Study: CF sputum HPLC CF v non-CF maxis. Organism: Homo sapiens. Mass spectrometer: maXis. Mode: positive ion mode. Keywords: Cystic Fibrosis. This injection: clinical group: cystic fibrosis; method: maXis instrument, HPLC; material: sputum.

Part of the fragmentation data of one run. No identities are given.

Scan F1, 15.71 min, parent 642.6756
abundant, above 50% of base peak	185.1656,213.1601
less abundant, 15-50%	186.1680,187.1065,199.1098,300.1952,414.2359,415.2370
low abundance, below 15%	120.0813,524.2889

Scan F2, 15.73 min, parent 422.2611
abundant, above 50% of base peak	129.1030,132.1011,173.0907,201.0849
less abundant, 15-50%	120.0824,155.0813,173.1266,243.1319,339.1571,413.2507

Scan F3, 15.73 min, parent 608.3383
abundant, above 50% of base peak	234.1085
less abundant, 15-50%	147.0770,159.0919,173.1277,201.1235
low abundance, below 15%	130.0511,217.0817,235.1089,315.1806,387.2029

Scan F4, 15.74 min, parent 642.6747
abundant, above 50% of base peak	185.1644,213.1607,414.2330
less abundant, 15-50%	120.0793,186.1692,215.1391,297.1574,415.2385,524.2779
low abundance, below 15%	453.2435

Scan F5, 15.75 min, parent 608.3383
abundant, above 50% of base peak	234.1082
less abundant, 15-50%	147.0772,159.0922,173.1288,201.1228
low abundance, below 15%	217.0820,235.1112,315.1815,387.2019,430.2287

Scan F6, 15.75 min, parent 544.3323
abundant, above 50% of base peak	173.1281,201.1233,291.1456
less abundant, 15-50%	120.0804,185.1631,213.1594,215.1382,229.1186,245.1125,314.2076

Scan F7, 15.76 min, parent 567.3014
abundant, above 50% of base peak	120.0807,199.1803,215.1381,227.1753,283.1437
less abundant, 15-50%	129.1031,132.1006,136.0759,277.1537,340.2591

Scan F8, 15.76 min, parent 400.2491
abundant, above 50% of base peak	120.0808
less abundant, 15-50%	110.0721,143.1183,171.1121,185.0922,187.1441,215.1364,392.7434
low abundance, below 15%	173.1283,201.1235

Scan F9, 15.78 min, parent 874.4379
abundant, above 50% of base peak	401.2033
less abundant, 15-50%	402.2046,474.2216
low abundance, below 15%	274.0989,284.1233,286.1406,343.1222,456.2075,502.2506,757.3398

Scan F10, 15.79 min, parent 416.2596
abundant, above 50% of base peak	116.0709,129.1023,161.0905,171.0781,189.0871,215.1396,263.1418
less abundant, 15-50%	132.1011,143.0804,229.1577

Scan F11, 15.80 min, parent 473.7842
abundant, above 50% of base peak	120.0807
less abundant, 15-50%	129.0646,147.1120,177.1033,215.1387,231.0997,233.1487,243.1326,249.1561
low abundance, below 15%	136.0757

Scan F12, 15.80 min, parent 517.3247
abundant, above 50% of base peak	291.1455
less abundant, 15-50%	292.1485
low abundance, below 15%	120.0809

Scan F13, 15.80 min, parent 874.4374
abundant, above 50% of base peak	401.2021
less abundant, 15-50%	402.2070,502.2518
low abundance, below 15%	182.0779,213.0850,383.1934,456.2045,457.2134,589.2763,874.4250

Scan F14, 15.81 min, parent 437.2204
abundant, above 50% of base peak	120.0807,187.1068,215.1389
less abundant, 15-50%	110.0696,118.0853,136.0750,182.0795,215.1008
low abundance, below 15%	129.1028,203.1204

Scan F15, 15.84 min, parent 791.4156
abundant, above 50% of base peak	435.1909
less abundant, 15-50%	286.1755,357.2120,436.1942,506.2275
low abundance, below 15%	173.0899,251.1045,399.1692,437.1909,498.3011

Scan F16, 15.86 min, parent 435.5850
abundant, above 50% of base peak	120.0807,187.1076,203.1211,215.1391
less abundant, 15-50%	110.0711,129.1021,136.0760,173.1308,207.0799,231.1158

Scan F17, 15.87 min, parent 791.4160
abundant, above 50% of base peak	435.1906
less abundant, 15-50%	286.1754,357.2130,436.1936,506.2264
low abundance, below 15%	233.0974,358.2139,417.1815,437.1898,507.2271

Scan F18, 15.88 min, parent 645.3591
abundant, above 50% of base peak	120.0803,276.1322
less abundant, 15-50%	121.0829,129.1036,132.1030,177.0996,205.0941,319.1813,347.1707,348.1752

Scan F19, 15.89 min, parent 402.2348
abundant, above 50% of base peak	173.1282
less abundant, 15-50%	201.1232
low abundance, below 15%	143.1173,174.1309,185.1026,203.1040,203.1384,237.1339,254.1597,302.1650

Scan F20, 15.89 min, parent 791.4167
abundant, above 50% of base peak	435.1907
less abundant, 15-50%	357.2122,436.1908,506.2275
low abundance, below 15%	251.1016,286.1401,286.1760,417.1845,437.1896,507.2285

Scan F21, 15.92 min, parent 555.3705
abundant, above 50% of base peak	130.0855,147.1110,218.1488,272.1216
less abundant, 15-50%	129.1015,136.0767,173.1270,215.1365,371.1918,496.3587

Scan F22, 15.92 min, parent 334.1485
abundant, above 50% of base peak	146.0594,188.0706
less abundant, 15-50%	120.0814,130.0651,132.0810,159.0916,170.0596,189.0735
low abundance, below 15%	125.0716,144.0821

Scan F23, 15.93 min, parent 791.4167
abundant, above 50% of base peak	435.1903
less abundant, 15-50%	286.1774,357.2110,436.1945
low abundance, below 15%	286.1401,399.1670,417.1768,437.1880,506.2315,541.2980

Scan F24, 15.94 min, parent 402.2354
abundant, above 50% of base peak	173.1286
less abundant, 15-50%	201.1226
low abundance, below 15%	143.1187,159.0774,174.1317,203.1029,237.1343,254.1627,302.1653,384.2005

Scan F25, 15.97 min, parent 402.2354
abundant, above 50% of base peak	173.1290
less abundant, 15-50%	159.0756
low abundance, below 15%	120.0803,132.1013,143.1185,174.1321,197.1283,201.1234,254.1606,302.1646

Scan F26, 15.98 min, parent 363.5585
abundant, above 50% of base peak	120.0813,215.0812
less abundant, 15-50%	129.1026,130.0663,136.0738,197.1016,229.1558,257.0914,263.1395,336.2180

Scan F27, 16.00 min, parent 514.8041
abundant, above 50% of base peak	215.1388,243.1338
less abundant, 15-50%	120.0803,244.1350,267.1161,287.1695,297.1537,315.1665,357.1792,428.2511

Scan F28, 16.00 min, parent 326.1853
abundant, above 50% of base peak	201.1225,288.2027
less abundant, 15-50%	120.0814,129.0655,171.0749,175.1178,189.0896,253.1665,305.1620,322.1852

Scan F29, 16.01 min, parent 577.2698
abundant, above 50% of base peak	120.0802,166.0860,185.1645,213.1598,277.1174
less abundant, 15-50%	167.0894,203.1017,214.1616,276.1335,294.1464

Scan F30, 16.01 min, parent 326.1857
abundant, above 50% of base peak	201.1230,288.2029
less abundant, 15-50%	120.0819,171.0761,175.1197,189.0860,253.1653,254.1698,289.2039,305.1606
